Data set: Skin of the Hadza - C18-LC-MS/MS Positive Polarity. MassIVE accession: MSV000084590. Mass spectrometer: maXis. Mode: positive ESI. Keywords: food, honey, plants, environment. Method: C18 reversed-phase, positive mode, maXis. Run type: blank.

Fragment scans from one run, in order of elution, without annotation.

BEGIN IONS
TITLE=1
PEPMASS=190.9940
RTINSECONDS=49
87.0447 162
98.9564 157
105.9637 152
108.9340 96
125.9644 103
130.0846 134
133.9760 103
134.9628 120
136.9472 101
139.9847 460
143.9660 103
144.9625 120
146.9610 115
149.9406 122
149.9667 216
151.9485 103
162.0084 101
165.9700 143
166.9810 448
167.9771 999
169.9742 131
190.9947 392
END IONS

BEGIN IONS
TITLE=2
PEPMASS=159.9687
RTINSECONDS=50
78.9523 411
97.0618 611
97.9452 843
97.9674 999
98.9711 733
100.0739 522
101.9462 511
113.9602 411
115.9748 366
118.9440 444
125.9907 433
126.9588 466
131.9752 744
132.9763 444
141.9565 500
141.9781 311
142.0824 611
146.9629 555
159.9710 866
END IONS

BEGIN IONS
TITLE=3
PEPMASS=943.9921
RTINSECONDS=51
125.0307 290
321.1531 418
391.9242 359
455.1873 854
568.5211 384
572.0773 307
626.7008 359
629.7156 307
721.7438 316
743.2724 341
761.4701 435
784.7703 256
785.0098 359
788.3724 359
812.8200 248
818.2024 461
823.5398 410
844.9762 410
849.6407 350
867.6540 316
922.0185 384
943.9917 999
END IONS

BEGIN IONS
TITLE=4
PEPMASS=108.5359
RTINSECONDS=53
84.9540 809
87.0040 888
93.0071 159
96.0049 824
97.0245 999
98.9948 523
END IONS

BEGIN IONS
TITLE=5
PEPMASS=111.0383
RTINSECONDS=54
79.0156 482
87.0057 561
88.0226 631
90.0925 263
96.0105 517
97.0321 999
98.0256 491
99.0123 491
END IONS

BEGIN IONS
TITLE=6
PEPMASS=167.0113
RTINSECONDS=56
84.9596 974
95.0486 762
98.0532 587
98.9629 575
116.9679 524
116.9916 999
123.9722 487
125.9868 912
126.9630 774
139.9806 699
143.9924 961
144.9624 612
148.0129 587
148.9738 624
149.0791 599
149.9457 524
150.9712 612
151.1227 949
151.9990 724
153.9885 774
154.9893 612
155.9810 662
END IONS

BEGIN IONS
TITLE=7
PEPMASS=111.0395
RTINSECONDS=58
87.0010 799
87.9450 156
88.0196 921
94.0340 539
96.0080 695
97.0269 721
98.0161 591
99.0148 999
99.8990 287
100.0126 990
101.8961 269
108.0183 608
END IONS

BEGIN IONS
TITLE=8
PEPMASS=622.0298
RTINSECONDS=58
152.8561 158
227.9359 179
246.9260 276
246.9854 141
248.9734 183
284.9156 186
287.9514 169
313.0071 169
322.7870 245
331.9569 200
349.9580 155
351.9619 183
389.3465 141
398.9656 141
413.9711 169
455.9978 145
476.0097 152
520.8195 141
538.7944 158
540.0026 152
553.1160 152
622.0357 999
END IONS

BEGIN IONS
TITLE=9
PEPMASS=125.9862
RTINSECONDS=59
84.9590 999
105.0165 618
106.9919 517
111.0439 685
115.0454 382
122.9366 415
123.0976 202
END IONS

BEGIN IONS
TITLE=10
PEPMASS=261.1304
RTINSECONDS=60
82.0275 286
98.9831 184
140.9969 201
143.9948 158
160.9848 384
162.0055 179
169.0937 158
169.1118 115
178.9065 145
181.0135 94
200.9346 162
203.0454 239
205.0874 21
211.0814 179
218.9672 158
221.0521 128
224.9862 179
259.1266 218
261.1313 999
END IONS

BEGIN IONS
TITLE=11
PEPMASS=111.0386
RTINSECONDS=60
87.0025 819
88.0048 721
88.0211 846
89.0374 652
96.0076 291
97.0293 666
98.9060 652
99.0110 888
106.0336 819
109.0272 999
END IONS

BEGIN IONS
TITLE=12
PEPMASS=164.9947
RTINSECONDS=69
84.9612 403
120.0827 302
124.0846 504
125.9895 999
126.0641 147
140.9751 697
141.9755 403
142.8533 522
147.9622 422
163.0010 412
END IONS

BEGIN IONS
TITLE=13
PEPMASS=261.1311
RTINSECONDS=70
143.9915 283
144.9953 232
156.9310 221
159.9743 221
162.0069 247
182.9520 263
183.1215 113
191.0097 221
200.1287 144
203.0389 278
206.9302 304
216.1015 155
222.0069 304
230.2133 26
235.0957 252
236.9834 185
238.0374 258
238.1387 41
238.9524 273
261.1277 999
END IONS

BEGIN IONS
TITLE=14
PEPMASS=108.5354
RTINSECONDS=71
87.0028 432
88.0193 398
96.0046 682
97.0288 999
97.8996 250
97.9901 250
END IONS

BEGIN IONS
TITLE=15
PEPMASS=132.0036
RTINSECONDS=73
97.0243 319
109.0308 999
111.0190 898
113.9641 652
114.0962 695
120.0259 652
END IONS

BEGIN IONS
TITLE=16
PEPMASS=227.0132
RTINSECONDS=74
74.9308 315
106.0435 916
113.9642 509
117.9592 546
126.9496 611
127.9867 296
130.9752 555
133.9614 481
150.9615 305
157.9933 999
167.9729 361
169.9966 379
182.0067 222
184.9691 509
185.9899 259
187.9800 398
199.0108 869
200.0184 638
204.0147 453
204.9672 268
207.9840 287
209.1124 582
END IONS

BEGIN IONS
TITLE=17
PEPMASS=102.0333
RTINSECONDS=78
78.9999 150
79.0172 978
85.9247 102
88.0236 999
89.0189 129
91.0255 148
91.0526 18
91.8778 28
94.9678 51
97.0280 593
97.1131 95
100.0295 159
END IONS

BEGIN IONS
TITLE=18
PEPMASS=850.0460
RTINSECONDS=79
189.0316 187
228.9249 313
280.8736 277
289.9451 265
319.9363 253
320.9186 199
452.9427 313
460.0067 223
460.9880 301
550.2217 259
563.9799 180
583.9852 205
601.8144 247
633.4692 211
655.9784 313
679.3727 217
702.3548 271
770.6169 223
789.8203 325
808.0015 999
809.0026 271
850.0454 391
END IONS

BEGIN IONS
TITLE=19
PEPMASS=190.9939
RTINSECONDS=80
86.9874 126
105.9803 123
108.9399 116
115.9641 150
116.9661 178
121.9706 185
128.0162 119
130.0882 130
130.9664 154
131.9718 116
139.9817 202
141.9758 107
143.9967 171
149.9677 273
154.9699 150
166.9801 138
167.9771 999
168.0068 145
168.9785 121
171.9884 128
174.0072 109
190.9971 254
END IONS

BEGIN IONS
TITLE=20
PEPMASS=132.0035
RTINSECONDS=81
79.0195 397
88.0203 384
97.0187 448
97.0931 166
111.0228 256
113.9639 999
121.0348 275
122.0189 256
END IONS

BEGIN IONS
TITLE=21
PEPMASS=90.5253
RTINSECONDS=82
79.0167 939
80.9399 79
88.0220 999
88.0869 97
89.0168 121
END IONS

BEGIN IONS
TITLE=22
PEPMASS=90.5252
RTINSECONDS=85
79.0143 828
80.0178 899
88.0232 999
END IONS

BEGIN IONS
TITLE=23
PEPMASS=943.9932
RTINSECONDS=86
125.0265 132
161.9575 19
271.2116 19
296.1530 19
403.4464 211
412.8492 83
525.1398 87
622.0372 117
689.0823 132
697.9517 109
711.8765 113
744.2173 34
767.1550 185
780.6614 140
790.6700 109
790.7930 140
806.8074 79
842.8235 113
850.9004 155
923.0046 94
934.7842 53
943.9901 999
END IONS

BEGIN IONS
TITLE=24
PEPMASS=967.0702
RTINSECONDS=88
177.9981 216
229.9155 200
259.9432 233
342.9384 216
567.3373 316
614.6949 129
655.2805 125
664.0533 125
677.9014 241
677.9583 137
677.9946 346
698.6603 204
702.6284 158
722.7438 146
754.6832 175
789.9763 129
790.1104 166
791.0104 158
845.7576 162
874.0737 154
922.0078 999
923.0197 216
END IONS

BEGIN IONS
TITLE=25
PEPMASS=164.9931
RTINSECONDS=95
82.9412 677
84.9590 886
93.0648 693
106.0397 177
124.0847 774
125.0686 758
130.9642 758
137.9841 660
140.9826 999
141.9806 725
143.8512 81
151.9921 693
164.9925 193
END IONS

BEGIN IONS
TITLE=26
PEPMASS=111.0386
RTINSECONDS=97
77.9941 999
79.0158 207
87.1246 151
88.0232 999
END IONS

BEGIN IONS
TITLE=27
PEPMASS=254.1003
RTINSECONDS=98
98.9750 271
133.0794 191
141.0013 321
160.0147 123
172.0987 999
180.9141 364
189.9589 296
194.0804 154
194.9316 284
196.8879 265
212.0064 351
213.9298 444
217.9499 302
219.2080 302
228.9393 278
229.9271 345
239.1505 389
239.8109 62
242.9306 271
243.0018 271
250.9314 185
254.1019 586
END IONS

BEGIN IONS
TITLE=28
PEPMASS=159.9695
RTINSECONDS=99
78.9505 327
97.9678 699
97.9865 274
100.9769 163
109.0249 450
113.9623 940
115.9340 78
131.9800 836
133.9846 268
137.9792 98
141.9583 927
141.9970 424
146.9580 372
148.0582 163
159.9685 999
END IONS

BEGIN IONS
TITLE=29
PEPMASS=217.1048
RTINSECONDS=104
87.0427 421
116.9893 486
125.9836 335
133.9290 217
157.0853 125
172.0974 191
172.9958 361
173.9647 296
174.9878 223
188.9760 171
191.0146 414
192.9655 408
194.0716 309
194.9404 348
194.9700 381
195.9373 112
198.1561 565
199.9428 263
211.0023 210
211.9651 296
217.1064 999
END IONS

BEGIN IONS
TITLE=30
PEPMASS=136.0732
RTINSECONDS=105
90.9496 409
98.9986 666
118.9352 419
118.9655 447
124.0321 485
126.0485 457
136.0721 999
END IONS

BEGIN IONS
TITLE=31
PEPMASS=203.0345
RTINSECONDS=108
84.9579 285
97.9888 124
101.9084 428
102.1313 447
125.9888 495
130.0083 419
139.9814 495
143.9979 523
144.9839 638
146.9898 400
162.0184 599
162.9967 419
180.0166 999
180.9763 371
185.1187 323
194.9518 276
198.9893 523
200.9997 495
END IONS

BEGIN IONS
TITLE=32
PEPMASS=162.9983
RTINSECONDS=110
80.9432 156
81.9444 133
100.9447 136
121.0782 144
121.9747 110
125.9859 221
127.9754 204
135.9709 170
138.9851 314
139.9810 999
140.0089 102
140.9830 178
143.9771 85
143.9962 161
145.0503 119
149.9738 93
150.9762 150
152.0628 207
154.9893 122
162.9993 252
END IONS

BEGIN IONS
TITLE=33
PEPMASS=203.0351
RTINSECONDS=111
84.9557 474
87.0419 878
97.9883 424
116.9465 444
136.0126 666
139.9856 404
143.9974 515
144.0965 333
144.9880 202
145.8896 111
160.9867 494
162.0069 999
170.0147 394
176.9725 434
178.9686 525
180.0158 535
END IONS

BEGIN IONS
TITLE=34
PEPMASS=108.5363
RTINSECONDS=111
76.9998 594
80.9450 406
87.0039 999
96.0067 514
97.0283 554
98.0100 653
106.0312 425
END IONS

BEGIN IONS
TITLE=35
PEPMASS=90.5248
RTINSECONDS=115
79.0154 882
82.0596 103
88.0219 999
END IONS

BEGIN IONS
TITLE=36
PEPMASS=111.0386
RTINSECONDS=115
77.9957 275
79.0139 330
86.9982 119
88.0209 535
89.0783 70
91.0349 27
96.0105 383
97.0273 632
99.0113 999
100.0341 308
END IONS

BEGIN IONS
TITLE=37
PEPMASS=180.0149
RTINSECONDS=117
95.9735 580
121.9680 473
130.9888 730
139.9741 344
157.9862 451
158.9755 634
160.9438 440
163.0002 999
END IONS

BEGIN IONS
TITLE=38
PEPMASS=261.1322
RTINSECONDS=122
102.9687 198
125.9864 314
144.0070 309
160.1961 25
160.9923 213
162.0067 355
197.0083 314
212.0153 203
214.9814 107
218.9348 223
229.0300 299
237.9645 147
241.9127 183
241.9436 213
250.9288 360
255.9995 188
261.1288 999
END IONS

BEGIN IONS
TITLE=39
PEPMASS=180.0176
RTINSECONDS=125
80.9399 505
80.9811 165
95.9720 593
134.9902 582
138.9903 483
139.9624 999
139.9859 527
157.9788 746
157.9998 680
160.9697 351
162.9991 670
164.9927 724
172.9104 472
173.9892 626
END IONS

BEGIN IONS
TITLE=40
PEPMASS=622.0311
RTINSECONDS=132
186.0474 275
191.9649 275
204.9763 245
274.8250 305
274.9307 269
291.9423 377
320.0285 335
331.9601 233
357.2260 317
376.7554 269
377.7749 233
393.9779 449
413.9701 323
457.9915 329
513.3783 329
520.3481 263
525.6588 269
539.8568 437
540.0059 293
558.0306 557
576.1461 227
622.0290 999
END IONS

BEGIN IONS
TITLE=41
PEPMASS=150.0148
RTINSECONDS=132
84.9604 466
105.0674 423
110.9747 432
116.0006 339
122.0207 398
128.0186 474
132.0055 576
140.0211 93
140.9520 271
150.0171 999
END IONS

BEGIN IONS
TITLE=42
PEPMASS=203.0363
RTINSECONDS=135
97.9929 170
101.0593 305
115.9796 262
116.0031 404
116.9752 347
130.0857 999
143.8302 262
143.9957 283
144.1046 312
144.9962 503
158.0824 170
159.0086 383
162.0036 383
178.9709 312
178.9967 326
183.9928 383
189.1251 106
190.9697 496
192.1006 489
END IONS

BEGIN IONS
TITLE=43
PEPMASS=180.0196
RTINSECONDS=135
84.9562 739
125.9623 572
127.0379 437
138.9743 656
139.0329 614
139.9228 479
139.9823 999
142.9993 448
155.9945 468
156.9420 343
156.9669 489
157.9940 458
158.9810 531
162.0061 364
170.9764 583
175.9885 354
END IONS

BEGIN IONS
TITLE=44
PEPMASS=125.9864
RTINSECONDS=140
84.9573 999
91.9938 193
108.0474 704
108.9898 761
111.9929 704
125.9864 602
END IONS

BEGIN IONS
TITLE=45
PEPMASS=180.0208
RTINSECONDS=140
95.9700 555
122.0937 525
131.0530 504
137.9888 807
139.9670 757
155.9890 474
156.8692 172
156.9739 545
157.9743 404
157.9958 999
160.9696 656
160.9873 464
162.0055 969
167.9400 515
END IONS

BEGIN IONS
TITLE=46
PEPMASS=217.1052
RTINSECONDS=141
87.0432 289
90.9746 341
94.9018 214
113.9859 191
114.1027 29
124.1144 29
146.9945 162
157.9744 266
158.0819 404
159.9673 127
162.9864 202
169.9894 185
170.9473 29
173.0018 364
174.9766 243
176.9388 225
176.9573 358
184.9616 289
192.9994 294
194.9433 173
213.9740 329
217.1082 999
END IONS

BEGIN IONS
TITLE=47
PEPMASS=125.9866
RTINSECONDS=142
84.9395 601
84.9592 999
101.0331 601
106.0377 642
END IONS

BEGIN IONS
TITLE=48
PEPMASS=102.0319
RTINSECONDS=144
79.0160 684
83.1113 72
84.9576 245
88.0221 999
91.1280 145
97.0274 215
100.0360 147
END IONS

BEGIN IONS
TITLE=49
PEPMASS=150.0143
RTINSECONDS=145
110.0048 474
113.9601 394
118.9613 484
132.0063 999
132.9923 353
136.9884 504
139.9762 525
139.9926 444
150.0159 504
END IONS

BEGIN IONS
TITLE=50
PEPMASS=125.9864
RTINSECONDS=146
84.9572 999
84.9705 392
118.0415 633
125.9840 419
END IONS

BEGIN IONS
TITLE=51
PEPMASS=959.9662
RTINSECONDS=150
475.7669 223
519.8582 114
569.8115 185
601.4819 299
609.6279 521
680.6317 239
708.6486 174
758.2589 212
769.6063 190
795.0803 185
797.0099 163
799.3128 76
810.4641 195
862.6603 342
869.2832 212
880.1497 233
921.9913 266
923.0153 152
942.8849 147
957.0093 239
957.9752 147
959.9669 999
END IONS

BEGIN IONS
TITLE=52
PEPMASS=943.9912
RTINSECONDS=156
321.1960 167
409.1485 115
431.7889 171
472.9740 156
635.2560 119
642.7394 141
709.0827 141
728.6401 137
739.4456 123
755.7700 145
769.7387 134
771.8307 134
775.9457 134
780.4936 275
781.8661 115
789.6014 115
805.1807 93
818.2029 167
859.4633 141
859.5799 119
922.0432 111
943.9918 999
END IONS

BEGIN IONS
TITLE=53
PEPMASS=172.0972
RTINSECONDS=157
84.9633 296
87.0450 402
90.9745 177
101.0570 360
112.0707 290
125.9841 343
130.0104 438
130.9665 266
131.9307 160
132.0002 520
133.9848 349
142.9631 278
146.1111 59
147.9868 272
149.9377 349
150.0171 821
155.1087 284
155.1830 30
159.9873 254
160.0099 266
160.0552 272
172.0993 999
END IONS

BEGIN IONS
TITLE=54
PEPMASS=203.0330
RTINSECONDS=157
84.9578 503
114.9515 40
116.0049 368
118.9420 336
142.9726 296
143.9974 999
159.9747 503
161.0049 392
162.0068 320
162.9406 232
171.0850 408
177.0153 480
178.9917 424
180.0064 304
181.0081 400
181.9750 583
201.1262 431
END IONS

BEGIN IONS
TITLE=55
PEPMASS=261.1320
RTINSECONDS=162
81.0844 397
137.0532 349
143.9984 534
144.9950 452
157.9361 280
160.9840 322
162.0083 294
180.0220 376
181.0153 335
189.9831 363
197.0828 308
198.9348 404
201.0069 274
203.0428 376
210.0417 267
219.9823 342
220.0118 301
221.0658 322
237.9665 404
240.9909 315
259.1125 260
261.1303 999
END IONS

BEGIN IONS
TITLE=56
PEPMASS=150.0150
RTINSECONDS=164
87.0430 418
110.0049 184
124.9907 510
128.0162 612
131.9740 357
132.0060 999
134.8307 51
138.8635 683
139.9786 500
144.9692 387
146.8424 51
END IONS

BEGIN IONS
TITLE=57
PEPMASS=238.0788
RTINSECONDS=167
143.0390 281
151.0399 281
152.0287 250
159.0003 312
163.0013 343
169.8854 125
172.1004 398
177.0547 359
177.1156 546
177.8281 156
180.0648 336
187.0546 195
195.1177 86
196.9996 320
198.0027 312
200.0530 328
208.9747 531
211.0578 297
219.0521 250
219.9505 367
227.9747 414
238.0776 999
END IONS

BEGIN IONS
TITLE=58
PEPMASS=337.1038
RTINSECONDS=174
80.0495 41
143.9890 422
175.9793 341
186.1145 357
217.0728 390
222.9679 414
236.0049 219
244.8708 390
252.0061 349
261.1329 366
272.8796 357
277.9807 309
296.9255 552
298.0846 292
312.8586 422
317.6843 341
323.7549 146
331.2060 439
337.1031 999
END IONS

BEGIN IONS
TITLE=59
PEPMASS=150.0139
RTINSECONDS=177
87.0430 421
98.1027 508
98.9750 999
108.9834 657
110.0111 359
116.9863 377
120.9779 315
122.0179 622
127.9554 543
131.0506 377
132.0063 929
139.9820 377
146.0340 289
150.0135 552
END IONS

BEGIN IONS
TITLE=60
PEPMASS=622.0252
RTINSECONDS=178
170.0278 360
198.8988 291
233.9115 303
269.9341 348
277.0305 430
302.7888 436
404.9641 392
414.9864 285
430.0012 316
452.9879 285
476.0134 272
476.8510 316
484.8334 335
490.9816 310
522.0718 341
522.7398 272
540.0081 398
541.3487 266
547.3790 285
570.9454 367
582.0488 367
622.0256 999
END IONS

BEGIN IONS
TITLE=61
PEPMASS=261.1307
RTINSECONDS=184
140.9940 97
143.9910 216
159.0602 148
160.9917 207
175.9556 131
177.1047 131
178.9164 140
178.9935 127
180.0138 182
189.1073 169
201.0804 258
203.0446 186
204.0004 174
213.9499 161
216.9879 165
221.0424 284
222.0456 300
233.0302 195
235.0590 127
237.0506 296
246.1231 123
261.1314 999
END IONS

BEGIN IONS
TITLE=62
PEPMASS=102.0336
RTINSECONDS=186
79.0159 366
84.9597 203
87.9467 157
88.0223 999
88.0773 29
88.1165 52
91.0236 172
97.0266 487
END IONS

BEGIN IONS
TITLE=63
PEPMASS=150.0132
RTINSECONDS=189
102.0141 999
102.0844 117
107.9642 856
108.9913 584
109.0888 739
110.0095 830
118.0086 700
121.9679 493
131.0023 999
132.0032 584
139.9898 208
140.9796 558
END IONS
